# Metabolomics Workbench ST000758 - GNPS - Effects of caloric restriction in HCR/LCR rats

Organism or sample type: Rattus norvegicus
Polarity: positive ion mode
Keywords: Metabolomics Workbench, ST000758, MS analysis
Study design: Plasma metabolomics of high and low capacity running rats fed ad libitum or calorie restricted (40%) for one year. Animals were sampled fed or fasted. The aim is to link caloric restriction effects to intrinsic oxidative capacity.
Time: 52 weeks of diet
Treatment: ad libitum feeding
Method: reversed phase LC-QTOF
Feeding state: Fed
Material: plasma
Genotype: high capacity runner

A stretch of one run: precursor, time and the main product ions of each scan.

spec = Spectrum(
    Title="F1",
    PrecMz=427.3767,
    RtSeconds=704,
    data=[(102.1375, 5), (185.1200, 7), (344.9799, 36), (427.3821, 100)]
)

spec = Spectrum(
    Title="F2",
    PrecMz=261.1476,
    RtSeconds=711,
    data=[(98.9759, 100), (99.9795, 29), (116.9847, 7), (140.0022, 23), (141.0057, 16), (141.0406, 9), (158.9970, 29), (159.0321, 17), (159.9991, 28), (160.0354, 12), (177.0105, 9), (201.0277, 9), (201.0583, 10), (201.1033, 6)]
)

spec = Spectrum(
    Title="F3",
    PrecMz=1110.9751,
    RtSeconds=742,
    data=[(295.2272, 2), (369.3505, 20), (429.3710, 25), (663.5658, 6), (680.5945, 1), (725.6035, 2), (993.8541, 1), (1075.9335, 32), (1093.9451, 96), (1110.9709, 100)]
)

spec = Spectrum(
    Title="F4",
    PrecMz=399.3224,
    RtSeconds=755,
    data=[(88.1153, 2), (102.1264, 2), (173.0980, 3), (199.0706, 3), (256.9635, 14), (274.9813, 2), (296.2910, 3), (299.1605, 4), (338.9679, 41), (339.1526, 6), (356.9818, 4), (381.3128, 22), (382.3663, 3), (399.3237, 100)]
)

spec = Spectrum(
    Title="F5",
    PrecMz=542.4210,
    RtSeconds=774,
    data=[(89.0603, 3), (225.0054, 12), (235.0300, 3), (241.0036, 5), (243.0175, 7), (253.0385, 9), (271.0497, 3), (369.3483, 10), (495.2969, 6), (507.3317, 63), (507.4455, 6), (525.3428, 11), (525.3958, 29), (542.4225, 100)]
)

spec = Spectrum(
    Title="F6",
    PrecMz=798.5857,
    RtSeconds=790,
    data=[(113.1328, 2), (149.0229, 18), (167.0334, 7), (261.1472, 4), (279.1581, 9), (391.2834, 100), (408.3108, 4), (798.5875, 30)]
)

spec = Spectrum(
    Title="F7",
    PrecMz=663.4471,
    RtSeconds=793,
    data=[(88.1122, 1), (102.1290, 3), (273.1696, 1), (369.3466, 2), (413.2605, 2), (439.2061, 8), (495.2601, 23), (551.3269, 20), (562.3977, 8), (576.4079, 8), (607.3870, 29), (646.5853, 4), (663.4509, 100)]
)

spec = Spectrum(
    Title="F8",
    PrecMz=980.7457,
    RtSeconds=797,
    data=[(291.2313, 8), (347.2576, 2), (655.4907, 13), (963.7236, 100), (980.7523, 33)]
)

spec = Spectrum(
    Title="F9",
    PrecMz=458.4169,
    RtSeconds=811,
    data=[(88.1126, 100), (180.9788, 18), (198.9899, 8), (315.1799, 13), (397.2819, 9), (398.2908, 35), (398.3130, 2), (416.3171, 2), (423.3979, 12), (441.2790, 15), (441.3134, 48), (441.3792, 15), (458.4135, 79)]
)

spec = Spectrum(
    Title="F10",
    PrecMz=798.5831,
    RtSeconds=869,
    data=[(113.1341, 2), (149.0229, 18), (167.0350, 6), (261.1476, 3), (279.1574, 8), (391.2828, 100), (408.3101, 3), (798.5870, 20)]
)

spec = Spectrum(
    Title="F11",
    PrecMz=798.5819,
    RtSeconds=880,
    data=[(113.1319, 2), (149.0227, 19), (167.0333, 6), (261.1471, 4), (279.1582, 9), (391.2833, 100), (408.3090, 2), (780.5534, 2), (798.5814, 17)]
)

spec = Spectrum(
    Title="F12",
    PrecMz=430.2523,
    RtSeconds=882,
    data=[(88.1134, 94), (102.1269, 8), (151.0940, 7), (311.2975, 4), (325.9427, 6), (333.2995, 13), (350.3276, 7), (384.3351, 15), (395.2439, 4), (413.2466, 4), (413.3116, 14), (413.3429, 7), (413.3646, 7), (430.2506, 100)]
)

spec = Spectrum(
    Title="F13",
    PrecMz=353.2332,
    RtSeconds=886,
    data=[(59.0632, 1), (102.1297, 1), (149.0227, 1), (178.9909, 1), (230.2542, 1), (232.9204, 4), (250.9928, 1), (262.0886, 1), (292.9814, 1), (293.0673, 2), (293.2086, 1), (312.1292, 1), (336.2126, 1), (353.2285, 100)]
)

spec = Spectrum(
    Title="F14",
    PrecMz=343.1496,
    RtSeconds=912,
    data=[(88.1128, 13), (95.0904, 7), (105.0341, 22), (163.0748, 77), (180.9778, 6), (181.0098, 9), (196.9245, 10), (238.9785, 16), (240.2310, 100), (261.1112, 7), (282.9724, 27), (283.0267, 13), (326.3103, 27), (343.1493, 16)]
)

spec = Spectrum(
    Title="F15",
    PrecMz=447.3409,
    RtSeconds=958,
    data=[(85.1028, 7), (102.1291, 10), (141.1635, 14), (149.0235, 100), (167.0323, 17), (307.1920, 11), (333.2959, 10), (345.0313, 16), (350.3302, 16), (365.1392, 10), (387.2087, 9), (406.3149, 20), (430.2599, 7), (447.3436, 96)]
)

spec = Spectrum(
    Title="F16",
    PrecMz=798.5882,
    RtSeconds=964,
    data=[(113.1320, 2), (149.0224, 19), (167.0338, 7), (261.1463, 3), (279.1584, 8), (391.2834, 100), (408.3101, 4), (798.5854, 15)]
)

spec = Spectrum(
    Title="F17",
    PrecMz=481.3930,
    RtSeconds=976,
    data=[(88.1127, 85), (89.1158, 32), (256.9997, 38), (275.0111, 20), (300.9873, 8), (318.9967, 8), (338.9708, 21), (361.0361, 13), (379.0124, 13), (413.2650, 12), (420.9712, 20), (446.3632, 9), (464.3855, 21), (481.3968, 100)]
)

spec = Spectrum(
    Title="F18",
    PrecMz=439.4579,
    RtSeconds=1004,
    data=[(88.1136, 100), (89.0580, 5), (102.1280, 15), (214.9513, 19), (232.9684, 4), (269.0744, 6), (318.9656, 5), (319.1998, 10), (352.3485, 11), (352.3697, 13), (357.1399, 5), (422.3226, 9), (422.3492, 18), (439.4593, 57)]
)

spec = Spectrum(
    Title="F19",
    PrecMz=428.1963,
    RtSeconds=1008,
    data=[(88.1133, 100), (102.1280, 100), (185.1204, 12), (186.1246, 8), (187.0732, 3), (338.8600, 18), (345.9924, 4), (356.8650, 13), (411.2962, 16), (428.1970, 89)]
)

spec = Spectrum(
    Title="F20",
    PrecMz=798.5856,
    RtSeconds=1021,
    data=[(113.1330, 2), (149.0229, 19), (167.0337, 6), (261.1471, 3), (279.1585, 9), (390.0298, 1), (391.2825, 100), (408.3102, 2), (780.5317, 2), (798.5830, 15)]
)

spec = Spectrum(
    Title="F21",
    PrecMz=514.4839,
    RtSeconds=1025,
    data=[(88.1127, 100), (102.1331, 4), (271.9572, 7), (289.9636, 5), (514.4835, 60)]
)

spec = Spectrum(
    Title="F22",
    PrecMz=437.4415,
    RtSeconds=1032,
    data=[(88.1127, 87), (149.0238, 11), (256.9644, 100), (274.9749, 34), (316.9782, 9), (317.0271, 10), (335.0294, 8), (350.3351, 13), (377.1298, 8), (377.1917, 20), (377.2391, 16), (420.3193, 16), (420.3487, 7), (437.4409, 48)]
)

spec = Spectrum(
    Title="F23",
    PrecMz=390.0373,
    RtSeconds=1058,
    data=[(88.1133, 45), (138.9700, 17), (149.0445, 23), (181.0189, 29), (223.0651, 31), (263.2370, 24), (264.0237, 16), (294.9037, 39), (346.0228, 22), (355.0666, 41), (355.2848, 100), (373.2432, 25), (373.2696, 19), (373.3098, 78)]
)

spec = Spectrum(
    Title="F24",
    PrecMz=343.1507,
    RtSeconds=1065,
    data=[(105.0339, 25), (128.9546, 19), (162.9925, 20), (163.0743, 97), (181.0100, 36), (196.9231, 20), (238.9745, 49), (240.2308, 100), (261.1100, 31), (264.9531, 20), (282.9387, 18), (282.9751, 88), (300.9840, 17), (326.3066, 45)]
)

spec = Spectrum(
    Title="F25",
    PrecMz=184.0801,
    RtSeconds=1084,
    data=[(55.0616, 9), (82.9994, 100), (84.0778, 13), (101.0080, 93), (111.0020, 22), (119.0172, 13), (124.0251, 82), (125.1098, 50), (138.0890, 14), (142.9371, 7), (143.0182, 28), (143.0566, 62), (161.0738, 38), (184.0797, 40)]
)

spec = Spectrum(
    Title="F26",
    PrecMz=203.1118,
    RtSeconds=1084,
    data=[(82.9992, 72), (101.0087, 100), (101.9543, 8), (119.0190, 17), (143.0200, 22), (143.0369, 14), (143.0549, 49), (143.0714, 9), (161.0292, 12), (161.0652, 30), (168.1010, 11), (185.0935, 11), (188.1432, 13), (203.1085, 23)]
)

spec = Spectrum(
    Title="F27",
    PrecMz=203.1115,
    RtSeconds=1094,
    data=[(82.9985, 42), (95.0830, 3), (101.0088, 100), (111.0027, 6), (119.0206, 20), (143.0201, 20), (143.0548, 46), (161.0271, 8), (161.0642, 25), (161.0969, 6), (173.1082, 7), (185.0912, 4), (186.0480, 4), (203.1110, 20)]
)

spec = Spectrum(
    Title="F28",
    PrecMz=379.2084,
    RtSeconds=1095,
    data=[(149.0226, 19), (154.9309, 8), (172.9447, 20), (196.9470, 8), (214.9536, 100), (232.9645, 26), (256.9628, 26), (256.9990, 19), (258.9454, 11), (258.9628, 13), (274.9739, 8), (275.0096, 9), (276.9494, 13), (319.0105, 6)]
)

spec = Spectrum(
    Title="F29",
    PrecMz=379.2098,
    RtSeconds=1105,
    data=[(149.0224, 21), (154.9328, 7), (172.9439, 15), (214.9534, 100), (232.9641, 20), (256.9649, 26), (257.0022, 7), (258.9539, 25), (274.9736, 9), (275.0132, 10), (276.9553, 5), (318.9974, 9), (319.1513, 4), (379.2140, 6)]
)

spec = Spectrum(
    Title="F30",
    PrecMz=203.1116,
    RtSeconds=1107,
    data=[(82.9991, 68), (101.0090, 100), (111.0045, 15), (119.0208, 32), (133.0982, 5), (143.0179, 17), (143.0552, 59), (151.0738, 5), (161.0316, 13), (161.0432, 7), (161.0659, 36), (161.9673, 6), (186.1153, 10), (203.1129, 26)]
)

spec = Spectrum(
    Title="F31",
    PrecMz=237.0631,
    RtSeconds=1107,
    data=[(56.9695, 5), (88.1125, 6), (98.9753, 100), (99.0142, 5), (116.9683, 7), (116.9846, 8), (158.9959, 65), (159.0320, 38), (175.0639, 4), (177.0072, 15), (177.0451, 11), (195.0379, 7), (219.0500, 8), (219.0871, 8)]
)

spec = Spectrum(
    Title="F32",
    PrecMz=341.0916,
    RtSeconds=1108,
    data=[(98.9713, 4), (130.9334, 3), (158.9082, 4), (158.9940, 3), (165.0747, 4), (177.1345, 3), (192.9709, 8), (194.9218, 3), (215.0187, 6), (219.0231, 5), (219.0574, 6), (228.0902, 8), (296.9572, 4), (341.0930, 100)]
)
